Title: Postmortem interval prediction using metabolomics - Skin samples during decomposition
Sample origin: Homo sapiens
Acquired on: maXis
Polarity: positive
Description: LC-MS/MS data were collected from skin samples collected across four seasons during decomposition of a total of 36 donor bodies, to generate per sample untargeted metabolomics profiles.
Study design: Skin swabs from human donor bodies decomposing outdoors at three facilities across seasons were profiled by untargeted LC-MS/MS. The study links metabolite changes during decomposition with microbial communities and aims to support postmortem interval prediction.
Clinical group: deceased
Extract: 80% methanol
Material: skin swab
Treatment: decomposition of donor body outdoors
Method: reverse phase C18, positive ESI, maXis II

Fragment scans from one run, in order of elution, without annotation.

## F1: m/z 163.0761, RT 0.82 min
+++ [> 25 %]:
105.035, 163.077

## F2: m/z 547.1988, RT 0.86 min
+++ [> 25 %]:
337.103
++ [5–25 %]:
233.079, 337.035, 338.107
+ [≤ 5 %]:
105.027, 233.037, 234.083, 235.064, 283.016, 365.120

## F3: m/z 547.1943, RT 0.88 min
+++ [> 25 %]:
337.104, 338.109
++ [5–25 %]:
233.077, 338.055
+ [≤ 5 %]:
336.988, 337.027, 339.091

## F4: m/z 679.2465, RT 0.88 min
+++ [> 25 %]:
337.103, 365.136, 366.138
++ [5–25 %]:
338.103
+ [≤ 5 %]:
161.021, 216.067, 337.033, 338.039, 367.070, 367.148

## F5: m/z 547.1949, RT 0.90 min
+++ [> 25 %]:
337.106
++ [5–25 %]:
233.078, 337.040, 338.111
+ [≤ 5 %]:
234.082, 339.111, 377.080

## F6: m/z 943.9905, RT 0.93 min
+++ [> 25 %]:
944.001
++ [5–25 %]:
204.073, 303.088, 321.914, 365.068, 365.154, 475.098, 541.154, 588.001, 621.147, 669.547, 725.870, 766.078, 792.665, 802.763, 857.092

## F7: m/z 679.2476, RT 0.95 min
+++ [> 25 %]:
337.104, 365.136, 366.137
++ [5–25 %]:
338.105
+ [≤ 5 %]:
337.036, 339.107, 365.048, 367.138, 367.167

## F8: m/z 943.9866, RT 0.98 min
+++ [> 25 %]:
251.029, 313.898, 424.001, 441.975, 461.240, 512.936, 557.181, 602.894, 661.960, 666.051, 675.894, 743.166, 789.988, 792.912, 926.123, 942.122

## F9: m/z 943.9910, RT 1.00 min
+++ [> 25 %]:
943.984
++ [5–25 %]:
337.122, 337.197, 338.111, 400.034, 484.113, 545.859, 712.805, 858.925, 940.239
+ [≤ 5 %]:
324.114, 416.803, 455.036, 504.100, 541.208, 545.926, 563.925, 662.079, 705.783, 750.863, 896.953, 921.852

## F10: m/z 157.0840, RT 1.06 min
+++ [> 25 %]:
157.083
++ [5–25 %]:
97.048, 97.062, 99.010, 139.073, 140.950

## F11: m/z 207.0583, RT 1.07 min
+++ [> 25 %]:
105.035, 126.100, 143.994, 147.070, 171.049, 179.092, 203.052
++ [5–25 %]:
127.081, 172.034

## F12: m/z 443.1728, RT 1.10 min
+++ [> 25 %]:
233.076
++ [5–25 %]:
163.079, 180.833, 189.068, 213.106, 233.024, 234.088, 241.065, 255.077, 261.065, 261.117, 281.095, 285.063, 327.003, 343.160, 427.354, 441.088
+ [≤ 5 %]:
234.061, 236.122, 311.072

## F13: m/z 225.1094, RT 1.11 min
+++ [> 25 %]:
225.107
++ [5–25 %]:
125.050, 129.032, 163.084, 167.003, 181.080, 183.067, 185.080, 207.098, 209.125, 216.019

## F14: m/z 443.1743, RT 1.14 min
+++ [> 25 %]:
233.077, 234.077
++ [5–25 %]:
225.048, 233.018, 239.097, 260.043, 260.993, 261.127, 262.124, 267.057, 308.081, 333.064, 358.038, 389.137, 397.094, 424.108
+ [≤ 5 %]:
179.070, 291.694, 363.134

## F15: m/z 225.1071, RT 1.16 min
+++ [> 25 %]:
137.074, 225.110
++ [5–25 %]:
98.064, 184.098, 197.018, 206.086, 217.079

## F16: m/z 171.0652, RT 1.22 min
+++ [> 25 %]:
125.009, 128.020, 135.044, 139.034, 143.992, 153.053, 153.095, 155.105, 161.999

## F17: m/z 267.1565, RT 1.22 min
+++ [> 25 %]:
267.158
++ [5–25 %]:
169.119, 174.954, 189.044, 191.096, 210.076, 250.114

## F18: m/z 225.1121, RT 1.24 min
+++ [> 25 %]:
179.074, 191.159, 225.109
++ [5–25 %]:
160.981, 165.022, 190.943, 209.152, 211.104, 215.048, 223.095

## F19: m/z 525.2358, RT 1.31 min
+++ [> 25 %]:
365.138
++ [5–25 %]:
103.040, 337.069, 337.107, 366.133, 425.481
+ [≤ 5 %]:
199.073, 234.078, 257.975, 286.068, 365.060, 367.034, 367.141, 367.165, 423.871, 482.249, 500.101

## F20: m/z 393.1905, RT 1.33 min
+++ [> 25 %]:
233.080
++ [5–25 %]:
149.022, 167.035, 167.076, 190.045, 225.109, 231.074, 234.047, 234.082, 235.086, 261.113, 329.157, 347.190, 367.231, 377.331

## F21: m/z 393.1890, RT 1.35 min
+++ [> 25 %]:
233.074
++ [5–25 %]:
149.024, 157.088, 183.047, 183.071, 183.100, 207.056, 207.075, 231.168, 232.942, 233.035, 234.026, 234.074, 234.087, 235.087, 266.039, 279.068, 285.069, 325.226, 339.181, 348.198, 350.057, 377.100, 391.252
+ [≤ 5 %]:
234.001, 235.748, 345.992

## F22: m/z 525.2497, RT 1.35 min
+++ [> 25 %]:
337.091, 365.130
++ [5–25 %]:
212.000, 212.095, 243.113, 247.054, 277.240, 312.078, 338.061, 338.118, 366.013, 366.143, 367.136, 368.144, 451.041
+ [≤ 5 %]:
198.942, 209.098, 213.119, 229.064, 305.055, 315.111, 334.015, 337.720, 338.089, 342.932, 343.030, 363.011, 365.055, 365.212, 365.411, 367.107, 391.176, 480.254, 515.137

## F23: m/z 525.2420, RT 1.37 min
+++ [> 25 %]:
365.133, 366.133
++ [5–25 %]:
160.996, 174.170, 183.095, 199.053, 219.093, 233.072, 293.040, 337.110, 338.111, 365.089, 366.100, 451.177, 463.204
+ [≤ 5 %]:
200.065, 211.067, 243.087, 277.005, 330.187, 344.870, 366.041, 366.067, 367.141, 370.399, 432.936, 481.340, 482.248, 508.101

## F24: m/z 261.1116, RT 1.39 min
+++ [> 25 %]:
261.110
++ [5–25 %]:
143.107, 237.082
+ [≤ 5 %]:
183.096, 201.182, 202.083, 215.057, 217.075, 243.050, 244.144

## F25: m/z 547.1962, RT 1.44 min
+++ [> 25 %]:
337.106
++ [5–25 %]:
233.079, 338.104
+ [≤ 5 %]:
232.981, 339.112

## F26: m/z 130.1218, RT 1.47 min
+++ [> 25 %]:
95.086, 130.125
++ [5–25 %]:
84.959

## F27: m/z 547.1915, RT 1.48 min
+++ [> 25 %]:
337.105
++ [5–25 %]:
233.077, 338.105
+ [≤ 5 %]:
149.052, 311.018, 336.967, 338.059, 339.055, 339.114, 340.124, 365.134

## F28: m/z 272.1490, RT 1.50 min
+++ [> 25 %]:
172.064, 272.147
++ [5–25 %]:
99.046, 105.028, 117.080, 141.091, 143.115, 144.071, 149.057, 173.056, 184.100, 191.023, 237.123, 249.078, 251.093, 253.132, 256.124, 257.136

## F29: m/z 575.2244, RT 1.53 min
+++ [> 25 %]:
261.112, 337.105, 365.131, 366.139
++ [5–25 %]:
233.075, 234.085, 235.105, 262.116, 338.112, 338.143, 339.102, 435.095, 540.173
+ [≤ 5 %]:
233.001, 235.032, 262.004, 274.127, 337.044, 339.057, 341.199, 357.231, 365.718, 367.124, 407.035, 410.082, 415.099, 435.038, 439.298, 543.200, 559.035, 573.268

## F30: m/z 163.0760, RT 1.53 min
+++ [> 25 %]:
105.036, 106.027, 163.078
++ [5–25 %]:
107.074

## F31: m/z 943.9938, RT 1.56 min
+++ [> 25 %]:
166.025, 169.064, 283.133, 311.026, 417.113, 440.900, 445.055, 467.075, 502.968, 524.965, 600.003, 655.865, 663.340, 666.092, 711.070, 756.098, 765.088, 860.845, 902.029, 904.085, 942.259
++ [5–25 %]:
664.797

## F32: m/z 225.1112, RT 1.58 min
+++ [> 25 %]:
100.022, 104.995, 119.054, 121.019, 129.996, 137.053, 160.065, 167.073, 189.125, 207.020, 207.042, 207.142, 209.072, 215.022

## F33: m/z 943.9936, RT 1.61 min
+++ [> 25 %]:
943.994
++ [5–25 %]:
289.935, 354.087, 400.029, 454.963, 489.485, 530.870, 531.936, 605.046, 671.154, 717.078, 734.103, 752.097, 780.745, 881.868, 942.284
+ [≤ 5 %]:
408.982, 631.304, 697.361, 838.021

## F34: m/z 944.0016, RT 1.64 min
+++ [> 25 %]:
272.143, 329.125, 337.047, 338.109, 340.227, 382.884, 399.046, 413.146, 451.288, 581.067, 588.873, 693.028, 740.566, 751.062, 851.184, 893.928, 921.953
++ [5–25 %]:
385.849

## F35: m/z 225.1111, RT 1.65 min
+++ [> 25 %]:
225.111
++ [5–25 %]:
92.032, 105.037, 107.077, 168.059, 207.140, 208.101

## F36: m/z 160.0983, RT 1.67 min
+++ [> 25 %]:
105.028, 141.079, 142.088
++ [5–25 %]:
99.077, 116.004

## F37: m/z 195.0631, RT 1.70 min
+++ [> 25 %]:
195.064
++ [5–25 %]:
105.071

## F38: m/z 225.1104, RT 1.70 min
+++ [> 25 %]:
225.112
++ [5–25 %]:
84.096, 149.041, 150.105, 155.069, 172.976, 179.051, 180.066, 203.015, 207.096

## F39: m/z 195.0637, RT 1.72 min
+++ [> 25 %]:
195.061
++ [5–25 %]:
170.969, 177.085, 178.087
+ [≤ 5 %]:
107.085

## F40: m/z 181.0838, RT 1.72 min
+++ [> 25 %]:
181.083
++ [5–25 %]:
105.031, 138.056, 157.967, 158.035, 159.947, 165.063, 165.096, 175.992, 177.985
+ [≤ 5 %]:
145.040
